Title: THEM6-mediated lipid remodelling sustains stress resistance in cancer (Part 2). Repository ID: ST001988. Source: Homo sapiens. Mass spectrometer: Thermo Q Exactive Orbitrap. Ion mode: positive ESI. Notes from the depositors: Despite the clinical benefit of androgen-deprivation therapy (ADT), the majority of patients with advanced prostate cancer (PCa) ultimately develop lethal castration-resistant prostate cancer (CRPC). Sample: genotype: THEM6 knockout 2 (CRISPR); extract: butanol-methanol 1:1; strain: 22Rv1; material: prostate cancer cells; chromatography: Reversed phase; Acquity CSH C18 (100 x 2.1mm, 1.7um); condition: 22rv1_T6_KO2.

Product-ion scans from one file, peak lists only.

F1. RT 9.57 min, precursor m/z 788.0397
BEGIN PEAKS
184.0733 (100)
END PEAKS

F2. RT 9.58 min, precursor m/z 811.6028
BEGIN PEAKS
86.0965 (4)
146.9820 (6)
184.0736 (100)
628.5368 (4)
752.5291 (3)
811.6000 (2)
END PEAKS

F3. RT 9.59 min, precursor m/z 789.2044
BEGIN PEAKS
86.0965 (2)
184.0734 (100)
185.0769 (5)
END PEAKS

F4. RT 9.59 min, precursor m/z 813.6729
BEGIN PEAKS
86.0966 (2)
184.0735 (100)
185.0770 (10)
END PEAKS

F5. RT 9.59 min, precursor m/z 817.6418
BEGIN PEAKS
97.9204 (2)
184.0733 (100)
185.0770 (31)
186.0780 (19)
187.0818 (2)
247.2465 (2)
375.3167 (2)
378.1738 (2)
407.9197 (2)
633.5815 (26)
817.6414 (3)
END PEAKS

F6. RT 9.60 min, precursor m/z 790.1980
BEGIN PEAKS
86.0964 (2)
184.0734 (100)
185.0769 (15)
186.0779 (2)
END PEAKS

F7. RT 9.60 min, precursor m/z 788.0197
BEGIN PEAKS
184.0734 (100)
END PEAKS

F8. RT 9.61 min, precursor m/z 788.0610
BEGIN PEAKS
184.0734 (100)
END PEAKS

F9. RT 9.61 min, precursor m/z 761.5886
BEGIN PEAKS
86.0964 (2)
184.0734 (100)
185.0771 (11)
186.0778 (4)
END PEAKS

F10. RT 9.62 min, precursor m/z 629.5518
BEGIN PEAKS
57.0702 (19)
67.0544 (6)
71.0856 (22)
79.0543 (5)
81.0697 (15)
83.0857 (7)
85.1013 (10)
93.0701 (10)
95.0858 (28)
97.1013 (9)
107.0856 (9)
109.1014 (8)
111.1493 (4)
121.1012 (7)
123.0802 (5)
123.1166 (8)
205.1944 (8)
341.3052 (100)
629.5468 (68)
END PEAKS

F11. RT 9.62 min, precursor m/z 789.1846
BEGIN PEAKS
86.0964 (2)
184.0733 (100)
185.0768 (5)
END PEAKS

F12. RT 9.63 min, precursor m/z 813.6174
BEGIN PEAKS
86.0965 (3)
184.0734 (100)
185.0770 (13)
186.0779 (3)
END PEAKS

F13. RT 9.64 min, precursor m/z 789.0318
BEGIN PEAKS
86.0965 (2)
184.0734 (100)
185.0769 (4)
END PEAKS

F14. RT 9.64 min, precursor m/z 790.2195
BEGIN PEAKS
86.0965 (2)
184.0734 (100)
185.0769 (15)
186.0778 (3)
END PEAKS

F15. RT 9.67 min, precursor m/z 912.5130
BEGIN PEAKS
65.9588 (3)
66.0066 (3)
394.7319 (3)
555.9711 (4)
814.5323 (100)
END PEAKS

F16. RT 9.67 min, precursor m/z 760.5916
BEGIN PEAKS
184.0735 (100)
185.0769 (6)
END PEAKS

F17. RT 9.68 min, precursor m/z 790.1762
BEGIN PEAKS
86.0964 (2)
184.0734 (100)
185.0769 (16)
186.0777 (2)
END PEAKS

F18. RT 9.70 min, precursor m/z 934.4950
BEGIN PEAKS
119.1369 (4)
213.9735 (5)
410.2278 (5)
472.8063 (5)
653.7936 (5)
814.5312 (100)
836.6046 (6)
END PEAKS

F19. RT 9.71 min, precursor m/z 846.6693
BEGIN PEAKS
104.8758 (6)
158.8443 (6)
184.0735 (100)
186.9024 (7)
238.0166 (6)
434.7311 (6)
506.1918 (7)
542.1168 (6)
596.8727 (8)
629.4581 (6)
655.1092 (7)
661.6011 (39)
747.4028 (7)
END PEAKS

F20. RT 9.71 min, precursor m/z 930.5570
BEGIN PEAKS
82.9376 (9)
86.0966 (11)
146.9819 (41)
209.9980 (10)
214.0793 (9)
245.2636 (10)
417.1268 (9)
627.5286 (86)
751.5287 (67)
769.6675 (11)
810.5989 (100)
END PEAKS

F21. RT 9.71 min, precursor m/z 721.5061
BEGIN PEAKS
59.0607 (100)
79.9616 (4)
184.0731 (35)
374.0095 (5)
580.5376 (52)
END PEAKS

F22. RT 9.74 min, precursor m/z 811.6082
BEGIN PEAKS
86.0966 (3)
146.9821 (2)
184.0735 (100)
END PEAKS

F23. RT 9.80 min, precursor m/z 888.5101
BEGIN PEAKS
167.9802 (2)
185.9905 (3)
506.2595 (3)
710.9144 (2)
790.5334 (100)
791.5280 (5)
END PEAKS

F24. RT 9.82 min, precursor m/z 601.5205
BEGIN PEAKS
89.0597 (23)
124.9906 (15)
126.0023 (16)
133.0860 (20)
164.0875 (15)
186.2269 (13)
260.2313 (15)
601.5219 (100)
END PEAKS

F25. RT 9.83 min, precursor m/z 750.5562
BEGIN PEAKS
88.1122 (100)
95.0855 (2)
184.0735 (24)
185.0769 (6)
607.5536 (17)
608.5585 (10)
609.5631 (34)
END PEAKS

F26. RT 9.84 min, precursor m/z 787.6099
BEGIN PEAKS
184.0735 (100)
185.0771 (5)
END PEAKS

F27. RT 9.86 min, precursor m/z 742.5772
BEGIN PEAKS
51.8997 (9)
64.0093 (9)
140.0898 (11)
172.1434 (12)
265.3099 (11)
335.6833 (10)
339.2882 (100)
353.3014 (15)
441.4686 (12)
END PEAKS

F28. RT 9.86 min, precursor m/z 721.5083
BEGIN PEAKS
59.0607 (100)
146.9701 (6)
149.8944 (7)
184.0734 (35)
261.2303 (6)
284.2684 (7)
713.2680 (8)
END PEAKS

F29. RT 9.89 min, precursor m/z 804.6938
BEGIN PEAKS
59.0605 (4)
88.1122 (79)
162.8488 (2)
184.0734 (100)
185.0770 (19)
186.0780 (12)
365.4132 (2)
773.2282 (2)
END PEAKS

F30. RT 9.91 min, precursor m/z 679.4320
BEGIN PEAKS
50.0467 (3)
84.9746 (4)
88.1123 (7)
107.0866 (4)
162.0690 (4)
173.8812 (4)
257.7585 (5)
455.1817 (6)
511.2433 (100)
533.2461 (5)
567.3049 (8)
END PEAKS

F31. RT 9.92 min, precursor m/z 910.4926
BEGIN PEAKS
80.8887 (5)
111.9066 (5)
296.9055 (7)
328.2600 (6)
451.9969 (7)
460.7620 (6)
790.5354 (100)
910.4974 (10)
END PEAKS

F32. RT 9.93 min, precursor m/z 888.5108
BEGIN PEAKS
179.9733 (7)
286.1725 (7)
411.7233 (9)
790.5350 (100)
END PEAKS

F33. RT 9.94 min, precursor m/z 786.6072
BEGIN PEAKS
86.0962 (2)
184.0734 (100)
185.0772 (6)
END PEAKS

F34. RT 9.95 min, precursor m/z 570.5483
BEGIN PEAKS
57.0704 (10)
73.0956 (5)
81.0699 (8)
95.0854 (9)
102.0855 (6)
109.1012 (11)
110.0681 (6)
133.0856 (8)
272.2950 (8)
318.2388 (7)
364.0518 (7)
570.5472 (100)
END PEAKS

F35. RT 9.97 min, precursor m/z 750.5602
BEGIN PEAKS
88.1122 (100)
184.0739 (6)
END PEAKS

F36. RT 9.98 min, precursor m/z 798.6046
BEGIN PEAKS
86.0965 (2)
184.0735 (100)
657.5806 (3)
END PEAKS

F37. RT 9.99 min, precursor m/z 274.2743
BEGIN PEAKS
106.0860 (1)
274.2742 (100)
END PEAKS

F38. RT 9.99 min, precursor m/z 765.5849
BEGIN PEAKS
59.0495 (9)
102.1279 (100)
263.2537 (11)
324.6695 (10)
765.5793 (74)
END PEAKS

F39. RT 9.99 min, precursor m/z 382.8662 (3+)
BEGIN PEAKS
142.9479 (9)
164.9301 (71)
244.8963 (5)
262.9070 (17)
266.8782 (41)
284.8889 (100)
346.8440 (4)
364.8559 (5)
382.8647 (4)
END PEAKS

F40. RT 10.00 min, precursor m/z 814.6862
BEGIN PEAKS
184.0735 (100)
185.0779 (2)
END PEAKS

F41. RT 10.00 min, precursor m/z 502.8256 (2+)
BEGIN PEAKS
75.9177 (3)
88.1122 (47)
90.9163 (3)
97.6437 (3)
132.6013 (3)
164.9299 (21)
187.2911 (3)
220.1017 (3)
243.1444 (3)
266.8791 (22)
284.8888 (75)
306.8696 (15)
309.1654 (3)
368.8267 (26)
386.8375 (100)
404.8484 (85)
407.9505 (3)
462.1752 (3)
473.2135 (3)
653.6338 (3)
938.6396 (4)
END PEAKS

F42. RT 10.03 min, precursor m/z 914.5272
BEGIN PEAKS
75.0937 (3)
267.2315 (4)
343.4219 (4)
346.3728 (4)
756.5975 (4)
816.5494 (100)
END PEAKS

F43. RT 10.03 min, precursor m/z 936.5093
BEGIN PEAKS
76.9639 (4)
97.1331 (5)
102.8864 (4)
421.6934 (6)
816.5494 (100)
918.4845 (6)
925.8593 (6)
END PEAKS

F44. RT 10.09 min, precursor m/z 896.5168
BEGIN PEAKS
79.9706 (6)
93.9319 (7)
110.5934 (7)
112.6221 (8)
180.3498 (7)
197.6413 (7)
798.5405 (100)
END PEAKS

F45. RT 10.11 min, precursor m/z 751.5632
BEGIN PEAKS
88.1122 (59)
89.1154 (9)
102.1275 (3)
184.0735 (100)
185.0771 (31)
186.0779 (28)
END PEAKS

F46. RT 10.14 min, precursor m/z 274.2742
BEGIN PEAKS
91.3677 (2)
274.2740 (100)
END PEAKS

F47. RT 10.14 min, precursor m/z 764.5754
BEGIN PEAKS
85.1012 (4)
102.1278 (100)
184.0737 (8)
255.0978 (4)
262.2539 (27)
315.3388 (4)
540.6547 (5)
END PEAKS

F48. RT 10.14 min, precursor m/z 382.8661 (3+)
BEGIN PEAKS
142.9483 (11)
164.9301 (70)
244.8961 (6)
262.9067 (16)
266.8785 (46)
284.8890 (100)
346.8439 (5)
364.8555 (5)
382.8650 (3)
END PEAKS

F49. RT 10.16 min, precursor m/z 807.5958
BEGIN PEAKS
104.9755 (7)
108.9928 (7)
297.1823 (8)
314.1686 (8)
484.8011 (9)
684.6432 (9)
735.5156 (8)
794.4086 (9)
807.5977 (100)
END PEAKS

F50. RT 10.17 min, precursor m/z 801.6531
BEGIN PEAKS
184.0734 (100)
185.0771 (14)
546.0407 (2)
END PEAKS

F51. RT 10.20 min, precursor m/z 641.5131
BEGIN PEAKS
59.0606 (4)
87.9176 (5)
203.1446 (5)
231.8233 (4)
329.2440 (4)
626.8788 (5)
641.5110 (100)
END PEAKS
